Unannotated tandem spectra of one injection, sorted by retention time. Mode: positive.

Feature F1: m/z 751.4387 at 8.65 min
237.1123	1
483.3120	1
499.7465	1
501.3232	15
701.4116	1
711.4549	2
719.4184	13
751.4384	100

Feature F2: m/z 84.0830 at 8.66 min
41.0415	25
42.0371	100
43.0583	9
57.9349	8

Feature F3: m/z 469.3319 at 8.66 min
119.0487	34
119.0911	9
203.1817	44
457.3415	100

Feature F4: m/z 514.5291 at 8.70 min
256.2623	25
257.2656	63
258.2689	100
259.2725	40

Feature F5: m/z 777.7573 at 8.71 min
256.2640	22
394.8736	42
395.3763	11
403.8775	16
522.5018	100
523.0063	40

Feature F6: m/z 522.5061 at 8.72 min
239.1501	13
267.2474	51
276.2537	5
278.2346	43
285.2608	5
394.8785	100
395.3788	50
404.3777	17
522.5107	30

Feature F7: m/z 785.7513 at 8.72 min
256.2591	5
275.2315	18
275.2440	7
285.2573	4
394.8735	19
394.9030	7
402.8616	100
403.3643	20
403.8756	19
404.3880	5
522.5143	7
523.0026	6
530.4899	82
530.9890	47
750.5873	4
767.5694	5

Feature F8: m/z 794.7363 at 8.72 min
256.2627	53
257.2697	9
278.2528	5
410.8526	5
411.3529	10
411.8494	54
412.3533	17
420.8544	5
421.3482	6
538.9826	9
539.4250	4
539.4760	100
539.9806	43
540.4780	5
567.4413	49
568.4606	5
667.1099	4

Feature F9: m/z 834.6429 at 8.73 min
145.0294	6
177.0534	40
256.2657	4
324.2354	25
561.3712	94
579.3940	19
579.4948	100
597.5112	8
834.6319	8

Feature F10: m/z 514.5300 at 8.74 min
256.2638	25
257.2674	93
258.2701	100
259.2720	42

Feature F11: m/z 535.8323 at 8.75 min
245.2216	5
256.2610	100
265.2593	8
280.2513	13
280.2708	15
281.0526	36
282.2699	7
282.2860	11
326.9650	6

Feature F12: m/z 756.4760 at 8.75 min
71.0840	11
107.0503	4
111.1173	5
133.0679	12
139.1155	8
145.0617	15
163.0754	12
189.0898	6
247.2429	7
282.2814	100
282.3015	11
439.3591	20
475.3386	23
738.4737	17
756.4760	35

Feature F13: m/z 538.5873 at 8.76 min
83.0864	4
97.1017	4
247.2431	5
248.2457	10
256.2629	100
257.2667	99
265.2537	7
266.2570	11
282.2799	28
283.2823	99

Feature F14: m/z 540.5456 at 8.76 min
247.2404	4
248.2426	6
256.2635	57
257.2670	100
258.2704	54
259.2744	17
267.2579	6
282.2834	15
283.2841	24
284.2873	21
285.2898	13

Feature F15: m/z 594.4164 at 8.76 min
125.1309	5
133.0646	4
247.2439	20
265.2508	7
265.2574	5
282.2802	100
294.2835	7
304.2617	43
313.3263	5

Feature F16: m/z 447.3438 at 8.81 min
57.0738	3
71.0930	2
79.0570	3
121.1012	2
153.0466	2
181.0487	15
195.0648	14
195.0767	5
209.0792	10
209.0903	2
223.0968	18
237.1066	3
237.1221	8
251.1318	8
265.1413	3
321.2018	2
412.3518	13
429.3159	5
447.3458	100

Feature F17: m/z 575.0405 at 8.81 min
121.1027	8
149.1291	19
195.0704	11
293.2660	31
293.7632	51
300.2942	23
302.2739	10
302.7770	13
303.2784	10
304.2601	24
306.2516	13
377.3744	24
395.3806	61
433.8905	24
434.4048	42
434.8901	20
443.3892	12
538.4559	13
539.4473	31
556.4472	18
557.4540	100
575.0450	23

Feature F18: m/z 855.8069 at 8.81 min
293.2623	16
433.8982	48
434.3961	17
442.8957	5
443.4059	5
572.7114	4
574.4598	4
574.5304	100
575.0324	48

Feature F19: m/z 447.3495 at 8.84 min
71.0877	1
99.0089	1
149.0696	2
181.0491	6
183.0581	2
191.0737	2
191.1098	1
195.0659	11
209.0796	8
223.0977	11
237.1112	8
251.1258	12
265.1425	4
279.1499	4
293.1759	2
307.1958	3
321.1965	2
321.2149	2
363.2504	4
377.2697	3
412.3477	1
447.3448	100

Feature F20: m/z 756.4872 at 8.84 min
97.0636	15
107.0492	6
125.0948	6
135.1146	4
145.0659	7
163.0733	15
247.2334	9
265.2448	12
265.2609	6
282.2807	100
307.1309	10
475.3284	16
756.4913	30

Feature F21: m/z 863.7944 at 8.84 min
301.2523	69
301.7522	14
441.8870	100
442.3890	33
582.5209	62
583.0226	24

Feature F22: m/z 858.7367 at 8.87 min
97.1032	7
361.3832	16
379.3929	64
397.4012	21
415.4153	100
577.4669	22

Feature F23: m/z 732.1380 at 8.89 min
151.1075	4
184.0266	9
212.2085	15
247.2359	16
264.2446	25
282.2806	86
304.2689	36
309.7316	27
309.7488	24
336.2052	6
337.1991	13
338.1737	19
338.2042	75
339.2012	100
339.2203	41
450.8711	69
451.2655	29
451.3084	90
451.3759	58
591.5073	17
619.4537	25
619.4836	42

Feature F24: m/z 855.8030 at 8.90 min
293.2613	17
293.7659	5
433.9023	34
434.3940	20
442.9042	11
443.3969	5
574.5314	100
575.0336	62
575.5391	6

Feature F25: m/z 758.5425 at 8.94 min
221.1510	4
239.1645	4
282.2793	5
283.2766	8
293.2092	4
363.2572	6
373.2744	9
413.3088	17
431.3140	20
449.3263	89
459.3566	4
477.3279	12
477.3925	5
637.4471	8
655.4587	44
669.4794	6
673.4658	100
687.4857	24
705.4933	25

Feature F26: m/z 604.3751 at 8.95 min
81.0725	15
87.0431	30
125.0937	37
163.0785	26
177.1232	100
207.0993	88
263.1588	92
411.2872	17
551.3911	38
604.3698	35

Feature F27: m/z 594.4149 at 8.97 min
81.0712	5
83.0866	4
97.1004	5
109.1004	4
111.1157	5
149.1299	5
163.1466	7
247.2453	17
265.2507	14
282.2804	100
379.4000	6
576.3864	5

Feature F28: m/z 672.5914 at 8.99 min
117.0700	15
131.0877	5
133.0667	5
149.0263	5
181.0812	6
187.1479	9
263.2360	10
282.2798	26
285.2206	7
330.2771	5
337.2884	7
350.2332	6
355.2710	9
355.2964	100
391.2941	6
391.3179	5

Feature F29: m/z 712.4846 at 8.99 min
91.0403	4
93.0543	30
97.0260	9
145.0539	11
149.0308	4
149.1317	8
163.0607	26
245.2219	10
255.1085	82
255.1260	15
282.2827	26
417.1509	45
430.3756	32
431.3563	32
694.6019	33
695.4733	33
712.4768	100

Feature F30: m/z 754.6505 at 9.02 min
282.2772	16
381.3357	8
437.3637	45
455.3714	100
456.3671	4

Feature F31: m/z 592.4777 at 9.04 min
270.2786	9
373.3463	5
391.3602	7
409.3675	12
465.3993	14
483.4053	17
539.4228	17
557.4406	100
574.4281	6

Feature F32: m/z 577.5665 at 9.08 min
97.1031	6
114.0931	5
135.1169	5
149.1322	6
247.2413	12
261.2565	7
265.2534	13
270.2812	19
279.2745	15
282.2808	89
291.2729	5
296.2948	36
308.2876	8
397.3474	100
415.3630	9

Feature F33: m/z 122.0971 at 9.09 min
41.0414	4
51.0259	2
53.0393	6
55.0530	1
65.0387	3
66.0463	3
77.0394	32
78.0322	5
79.0544	33
80.0489	5
80.0606	2
81.0687	7
92.0495	2
93.0585	2
93.0687	2
94.0676	5
104.0481	4
106.0639	32
107.0714	18
120.0813	12
122.0949	100

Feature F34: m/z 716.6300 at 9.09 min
355.3000	4
382.3064	8
384.3269	18
399.3347	18
401.3511	14
663.5801	100
681.5878	24
699.5978	36

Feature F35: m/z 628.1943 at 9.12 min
73.0485	12
207.0326	12
223.0634	30
266.9996	41
281.0518	31
297.0831	7
341.0199	18
355.0708	100
371.1004	65
429.0861	13
445.1191	17

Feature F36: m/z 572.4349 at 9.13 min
95.0883	4
254.2091	5
264.2708	18
265.2524	9
278.2104	5
282.2770	14
300.2917	20
318.3081	6
518.4722	7
536.4615	30
537.3940	8
554.4756	100
555.4107	7
572.4378	16

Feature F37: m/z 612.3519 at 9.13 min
81.0718	20
107.0498	22
133.0641	27
149.0957	16
163.0732	30
173.0932	21
257.1077	17
260.2054	28
282.2834	20
311.2727	19
355.0693	20
356.0587	30
356.0864	35
356.2093	25
357.0689	27
371.1144	25
429.0896	22
554.4886	19
559.4410	28
577.3925	19
577.4460	45
594.4086	100

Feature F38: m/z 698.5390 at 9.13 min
69.0723	5
149.1379	7
271.1562	9
337.3132	7
382.3873	7
397.3897	4
423.3612	12
439.3407	16
552.4417	13
644.6058	84
645.5042	5
645.5795	5
662.6174	17
662.6430	22
663.3879	44
663.4697	5
680.5447	40
680.5840	22
680.6552	25
681.4606	15
681.5127	59
698.5290	100

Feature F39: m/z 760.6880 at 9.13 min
355.3168	5
384.3176	21
384.3385	40
386.3291	20
401.3530	61
665.5530	6
665.5972	100
683.6083	20
701.6229	63
707.6221	13
760.6771	17

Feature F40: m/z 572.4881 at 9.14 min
177.1069	4
264.2652	13
265.2476	5
270.2722	7
282.2768	13
300.2847	4
518.4639	7
536.4608	44
537.4426	9
554.4753	100
572.4810	67

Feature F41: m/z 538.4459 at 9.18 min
80.0503	100
105.0697	5
147.0647	9
239.1250	15
257.2627	11
296.2998	4
503.3976	21

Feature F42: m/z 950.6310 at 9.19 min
259.1720	100
441.3827	20
441.3985	8
543.3105	5
709.3666	11
803.4818	22
841.5480	4
859.5257	14
859.5530	8
876.5397	4
915.5986	25

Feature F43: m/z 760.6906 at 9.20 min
384.3271	39
401.3524	30
665.5970	100
683.6047	20
701.6202	57
760.6895	13

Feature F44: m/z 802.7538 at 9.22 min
102.1287	100
356.3007	4
384.3281	8
386.3421	5
401.3493	20
402.3625	10
645.6270	12
663.6384	5
665.5906	23
666.5971	20
667.6017	40
683.6043	15
701.6165	13
702.6076	4
703.6191	15
703.6541	7
737.5002	14
749.5714	5
756.5309	10
757.4997	6
757.5281	19
767.4942	5

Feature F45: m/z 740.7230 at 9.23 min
364.3580	8
381.3829	27
645.6242	100
663.6283	37
681.6455	80

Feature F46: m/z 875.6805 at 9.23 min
195.0351	18
381.3854	15
645.6270	88
663.6376	25
681.6475	100
875.6678	25

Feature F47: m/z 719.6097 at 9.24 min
384.3253	14
385.3282	61
401.3517	15
402.3553	21
666.5952	100
684.6061	21
702.6176	31

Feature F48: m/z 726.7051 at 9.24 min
364.3541	5
381.3797	31
645.6247	100
646.6292	4
663.6390	26
681.6472	75

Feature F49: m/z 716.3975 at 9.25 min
119.0858	52
217.1539	5
245.1058	6
263.1231	5
285.1727	17
351.1313	7
384.3278	14
395.1964	5
399.3367	6
417.2292	9
417.3422	10
431.2268	26
497.2103	9
563.2849	22
565.2980	25
663.5835	22
663.6257	6
681.5874	36
681.6430	6
699.3665	100
699.5844	5
699.6058	7

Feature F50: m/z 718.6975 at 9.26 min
355.2991	7
384.3247	44
401.3510	42
665.5925	100
666.5984	4
683.6045	26
701.6135	37

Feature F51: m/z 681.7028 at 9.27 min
100.1131	7
364.3576	15
381.3832	35
645.6256	100
646.6350	6
663.6375	30

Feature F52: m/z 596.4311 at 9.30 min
284.2946	100
285.2979	28
286.3009	27
287.3049	8
293.2825	4
310.3111	17
311.3154	14
312.3167	17
313.3228	7

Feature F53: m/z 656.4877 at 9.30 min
107.0499	6
121.0642	6
133.0647	23
145.0687	4
147.0790	15
163.0772	15
181.0884	14
207.0988	5
239.1050	4
284.2953	100
285.3037	11
373.1800	4
373.2007	5
373.2940	5
393.3554	6
621.4365	7

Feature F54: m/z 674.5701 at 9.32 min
71.0877	11
113.1335	17
149.0230	100
167.0331	38
261.1436	11
279.1548	14
279.1712	6
284.2942	10
332.2865	12
375.3271	6
391.2814	42
391.2997	32
401.3469	9
461.3270	8
462.3378	10
515.3893	15
561.4157	7
639.5668	7
639.5922	11
644.4684	17
656.5598	6
674.5713	6

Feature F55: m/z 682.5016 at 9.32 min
100.1132	4
364.3626	5
365.3594	5
381.3877	15
382.3878	21
646.6289	100
664.6428	24

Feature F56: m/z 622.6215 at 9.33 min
95.0851	4
97.1017	6
111.1174	5
135.1175	4
275.2718	9
276.2792	13
277.2816	12
293.2831	9
294.2900	19
295.2934	16
296.2934	7
310.3111	34
311.3148	72
312.3177	100
313.3201	38
622.6142	6

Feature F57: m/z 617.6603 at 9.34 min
276.2852	6
284.2938	51
285.2974	100
286.3010	40
308.2832	12
310.3204	7
332.2863	16
333.2920	49
334.2967	36

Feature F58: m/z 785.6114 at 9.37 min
163.0802	12
167.1417	19
294.2857	22
310.3047	83
311.3149	66
325.1374	15
432.3224	20
450.3246	100
457.2009	27
458.2132	14
476.3726	21
656.4309	16
656.4673	33
674.4514	17
674.4830	47
688.4819	62
706.4807	23
723.5023	29
723.5281	69
732.4693	23
767.4903	18
767.5177	18

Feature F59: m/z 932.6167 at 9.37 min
203.1106	10
259.1698	100
310.3077	20
313.3250	4
587.4497	9
587.5076	4
623.4120	5
623.4659	5
648.6384	6
785.4560	10
785.4767	5
803.4681	7
803.5032	5
815.5351	5
841.5112	18
859.5152	25
897.5511	18
897.5881	17
915.5454	9
915.5946	16
915.6211	17
932.6209	36

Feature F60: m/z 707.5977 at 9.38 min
95.0878	2
111.1170	5
653.4415	3
707.6050	100

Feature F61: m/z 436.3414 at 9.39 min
46.0673	4
46.0721	7
87.0481	45
91.0551	15
105.0694	16
133.0656	25
149.0217	75
436.3472	100

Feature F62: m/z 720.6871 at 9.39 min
375.3654	4
384.3281	7
385.3279	19
386.3302	12
401.3499	7
402.3569	15
403.3601	11
411.3816	21
667.6022	100
685.6083	24
703.6210	43

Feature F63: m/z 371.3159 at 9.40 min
55.0564	16
67.0538	6
71.0876	12
72.0822	12
73.0461	50
83.0475	20
88.0684	7
97.0966	14
101.0598	36
111.0439	100
123.1165	8
129.0540	59
135.1158	4
147.0686	4
195.0689	10
250.9619	34
266.9980	85
281.0520	12
327.1613	7
355.0705	37

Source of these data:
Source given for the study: unidentified soil organisms
Acquired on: TripleTOF 5600
Material: soil
Method: positive mode, TripleTOF 5600
Data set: Nitrogen deposition soil samples
Tags: untargeted soil metabolomics
